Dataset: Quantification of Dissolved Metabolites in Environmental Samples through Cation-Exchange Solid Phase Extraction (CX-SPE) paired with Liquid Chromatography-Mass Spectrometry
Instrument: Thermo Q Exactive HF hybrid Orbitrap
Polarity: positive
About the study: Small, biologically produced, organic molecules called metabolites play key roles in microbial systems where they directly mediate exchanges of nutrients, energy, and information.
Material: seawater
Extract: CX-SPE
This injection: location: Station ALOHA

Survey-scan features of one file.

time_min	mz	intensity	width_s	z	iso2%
9.71	72.081	2.1e5	83	-	-
9.71	62.982	2.0e5	33	-	-
9.71	139.123	2.0e5	5	-	-
9.71	139.087	2.0e5	3	-	-
9.71	220.119	2.0e5	4	-	-
9.71	184.108	1.9e5	3	-	-
9.71	182.129	1.9e5	5	-	-
9.71	71.061	1.9e5	5	-	-
9.71	165.077	1.8e5	4	-	-
9.71	195.124	1.8e5	4	-	-
9.71	202.109	1.8e5	4	-	-
9.73	148.087	2.3e5	4	-	-
9.79	132.102	4.7e5	13	-	-
9.82	87.092	6.3e6	4	1	-
9.82	111.092	3.8e6	4	1	-
9.82	73.077	3.7e6	4	1	-
9.82	101.071	2.8e6	4	-	-
9.82	97.077	2.5e6	4	1	3
9.82	141.074	2.0e6	4	1	-
9.82	181.012	1.5e6	4	-	-
9.82	85.077	1.4e6	4	-	-
9.82	113.108	1.1e6	4	-	-
9.82	114.103	7.3e5	4	-	-
9.82	124.100	6.4e5	4	-	-
9.82	129.102	6.1e5	4	-	-
9.82	142.080	6.1e5	4	-	-
9.82	130.098	5.9e5	4	-	-
9.82	115.087	5.5e5	4	-	-
9.82	154.098	5.3e5	4	-	-
9.82	99.092	5.1e5	4	-	-
9.82	102.067	4.4e5	4	-	-
9.82	127.087	4.3e5	4	-	-
9.82	136.087	4.2e5	5	-	-
9.82	103.087	4.1e5	4	-	-
9.82	76.076	4.1e5	4	-	-
9.82	122.072	4.0e5	5	-	-
9.82	137.082	4.0e5	5	-	-
9.82	151.098	3.7e5	5	-	-
9.82	128.118	3.6e5	4	-	-
9.82	153.113	3.1e5	4	-	-
9.82	169.108	3.1e5	5	-	-
9.82	168.113	3.0e5	4	-	-
9.82	155.093	2.9e5	4	-	-
9.82	144.113	2.9e5	4	-	-
9.82	138.103	2.9e5	5	-	-
9.82	150.103	2.8e5	5	-	-
9.82	100.087	2.7e5	4	-	-
9.82	123.067	2.7e5	4	-	-
9.82	116.082	2.5e5	4	-	-
9.82	139.098	2.5e5	4	-	-
9.82	167.093	2.1e5	4	-	-
9.82	156.113	2.1e5	4	-	-
9.82	208.119	2.0e5	5	-	-
9.82	193.109	2.0e5	4	-	-
9.82	117.103	2.0e5	4	-	-
9.82	181.109	1.9e5	5	-	-
9.82	164.093	1.9e5	4	-	-
9.82	178.109	1.9e5	5	-	-
9.82	152.118	1.9e5	4	-	-
9.82	183.124	1.8e5	4	-	-
9.82	114.067	1.7e5	5	-	-
9.82	130.134	1.7e5	5	-	-
9.82	194.104	1.7e5	4	-	-
9.93	89.035	2.5e5	9	-	-
9.95	151.062	1.7e5	12	-	-
9.99	162.113	7.5e5	12	1	-
10.06	135.048	5.3e6	11	1	5
10.06	146.980	2.2e5	405	-	-
10.10	60.045	1.1e6	41	-	-
10.10	60.058	5.2e5	31	-	-
10.12	179.074	1.9e5	12	1	-
10.15	129.066	1.7e5	16	-	-
10.17	144.982	4.7e5	414	1	-
10.17	120.066	3.3e5	11	-	-
10.17	75.056	2.1e5	49	-	-
10.31	130.047	9.1e5	13	1	-
10.50	60.058	4.8e5	7	-	-
10.55	87.092	1.1e6	5	1	-
10.55	73.077	8.8e5	11	1	-
10.55	101.071	4.9e5	13	1	-
10.58	60.058	4.9e5	4	-	-
10.63	62.982	2.0e5	25	-	-
10.68	72.081	2.4e5	81	-	-
10.68	130.123	1.7e5	274	-	-
10.69	157.074	4.1e5	31	1	-
10.71	60.058	5.2e5	13	-	-
10.79	90.055	2.2e5	4	-	-
10.87	90.056	5.7e5	11	1	-
10.90	93.074	1.9e6	13	1	-
10.90	60.058	5.2e5	6	-	-
10.96	147.076	2.5e5	22	-	-
11.25	87.092	7.8e5	6	1	-
11.25	111.092	3.3e5	12	-	-
11.27	132.077	7.6e5	11	1	-
11.30	62.061	3.5e5	338	-	-
11.41	353.056	1.7e6	21	1	2
11.41	375.038	3.3e5	20	1	-
11.56	60.058	5.0e5	11	-	-
11.59	106.050	2.2e5	13	-	-
11.62	146.092	1.9e5	12	-	-
11.70	111.092	4.3e5	5	1	-
11.70	97.077	3.7e5	5	1	-
11.72	87.092	1.2e6	4	-	-
11.72	73.077	9.1e5	4	1	-
11.72	101.071	4.8e5	6	-	-
11.72	98.072	3.2e5	6	-	-
11.72	85.077	2.9e5	4	-	-
11.72	75.056	1.9e5	59	-	-
11.77	90.055	2.3e5	13	-	-
11.80	130.159	1.7e5	186	1	-
11.82	76.040	1.8e5	16	-	-
11.83	60.058	5.2e5	26	-	-
11.85	148.060	5.3e5	15	1	-
12.04	87.092	2.3e5	7	-	-
12.16	60.058	4.9e5	27	-	-
12.21	87.092	8.6e5	5	-	-
12.21	73.077	7.2e5	5	-	-
12.21	97.077	2.7e5	6	-	-
12.21	111.092	2.6e5	5	-	-
12.21	75.056	2.0e5	156	-	-
12.21	85.077	1.8e5	5	-	-
12.64	60.058	4.9e5	4	-	-
12.67	377.146	1.5e6	11	-	-
12.67	372.190	9.7e5	11	-	-
12.67	376.143	2.1e5	11	-	-
12.67	399.128	1.9e5	12	-	-
12.78	167.023	2.3e5	11	-	-
12.80	189.005	3.5e5	12	-	-
12.82	173.031	2.5e5	12	-	-
13.27	60.058	5.0e5	18	-	-
13.27	62.982	3.4e5	236	-	-
13.44	87.092	3.3e5	4	-	-
13.44	111.092	2.4e5	4	-	-
13.50	60.058	5.2e5	5	-	-
13.54	144.928	2.3e5	91	-	-
13.55	62.061	2.9e5	29	-	-
13.67	128.954	2.1e6	92	1	-
13.67	168.946	1.9e5	88	-	-
13.77	234.918	2.3e5	87	-	-
13.93	60.058	4.9e5	18	-	-
14.18	164.921	2.1e5	53	-	-
14.19	60.058	4.8e5	7	-	-
14.37	246.965	9.3e5	16	1	-
14.37	287.991	4.1e5	16	1	5
14.37	268.947	2.5e5	19	-	-
14.39	319.107	2.3e6	13	1	4
14.39	470.941	5.0e5	13	1	9
14.40	60.058	6.3e5	18	-	-
14.40	62.061	3.4e5	80	-	-
14.66	156.949	1.7e5	13	-	-
14.71	87.092	1.7e5	8	-	-
14.76	164.921	7.7e5	14	-	-
14.79	284.870	1.8e5	11	-	-
14.81	60.058	5.6e5	12	-	-
14.81	75.056	1.8e5	86	-	-
14.88	257.092	2.3e5	10	-	-
14.91	60.058	6.2e5	8	-	-
14.94	133.028	4.3e5	10	-	-
14.94	137.983	3.4e5	15	-	-
14.95	215.081	3.0e6	13	-	-
15.00	60.064	2.0e6	852	-	-
15.00	60.045	1.8e6	312	-	-
15.07	142.939	8.0e5	32	-	-
15.07	60.058	6.2e5	31	-	-
15.08	270.148	2.3e6	10	1	6
15.08	262.888	7.3e5	15	-	-
15.08	382.837	2.9e5	11	-	-
15.12	284.870	2.0e5	20	-	-
15.16	164.921	8.1e5	62	-	-
15.33	204.913	2.4e5	101	-	-
15.49	87.092	4.6e5	6	-	-
15.59	60.058	5.9e5	13	-	-
15.64	162.009	1.8e5	723	1	48
15.82	153.090	1.8e5	388	-	-
16.28	87.092	2.1e5	5	-	-
16.41	60.058	6.2e5	58	-	-
16.78	60.058	6.1e5	7	-	-
17.15	60.058	6.1e5	27	-	-
17.41	60.058	6.1e5	71	-	-
18.48	87.092	2.3e5	4	-	-
18.78	60.058	6.0e5	45	-	-
19.28	60.058	5.8e5	4	-	-
19.56	60.058	6.0e5	24	-	-
19.85	60.058	5.8e5	23	1	-
20.16	144.928	2.2e5	372	-	-
20.23	112.087	1.8e5	27	-	-
20.31	60.058	6.0e5	25	-	-
20.52	60.058	5.7e5	4	-	-
20.69	60.058	5.5e5	12	-	-
20.85	128.954	2.7e6	356	-	-
21.25	168.946	2.6e5	250	-	-
21.39	234.918	3.4e5	204	-	-
21.44	179.035	1.7e5	239	-	-
21.46	60.058	5.9e5	46	-	-
21.46	62.982	3.6e5	383	-	-
21.52	87.092	1.2e7	3	-	-
21.52	85.077	8.3e6	3	-	-
21.52	111.092	4.5e6	3	-	-
21.52	103.087	3.2e6	3	-	-
21.52	126.103	2.5e6	3	-	-
21.52	97.077	1.8e6	3	-	-
21.52	70.066	1.3e6	4	-	-
21.52	113.108	1.1e6	4	-	-
21.52	109.076	8.6e5	3	-	-
21.52	99.092	7.7e5	3	-	-
21.52	100.087	7.5e5	3	-	-
21.52	89.072	7.1e5	4	-	-
21.52	142.098	6.7e5	3	-	-
21.52	117.103	6.3e5	3	-	-
21.52	115.087	6.2e5	3	-	-
21.52	139.098	5.0e5	4	-	-
21.52	128.082	4.9e5	3	-	-
21.52	127.087	4.9e5	3	-	-
21.52	101.108	4.5e5	4	-	-
21.52	140.118	3.9e5	4	-	-
21.52	151.098	3.9e5	3	-	-
21.52	138.103	3.7e5	3	-	-
21.52	136.087	3.7e5	3	-	-
21.52	96.056	3.4e5	3	-	-
21.52	129.103	3.3e5	3	-	-
21.52	154.098	3.2e5	4	-	-
21.52	165.114	3.0e5	3	-	-
21.52	152.082	2.6e5	4	-	-
21.52	96.081	2.5e5	3	-	-
21.52	76.040	2.4e5	4	-	-
21.52	131.082	2.1e5	3	-	-
21.52	82.066	2.0e5	4	-	-
21.52	168.113	1.7e5	3	-	-
21.54	102.092	3.9e5	179	-	-
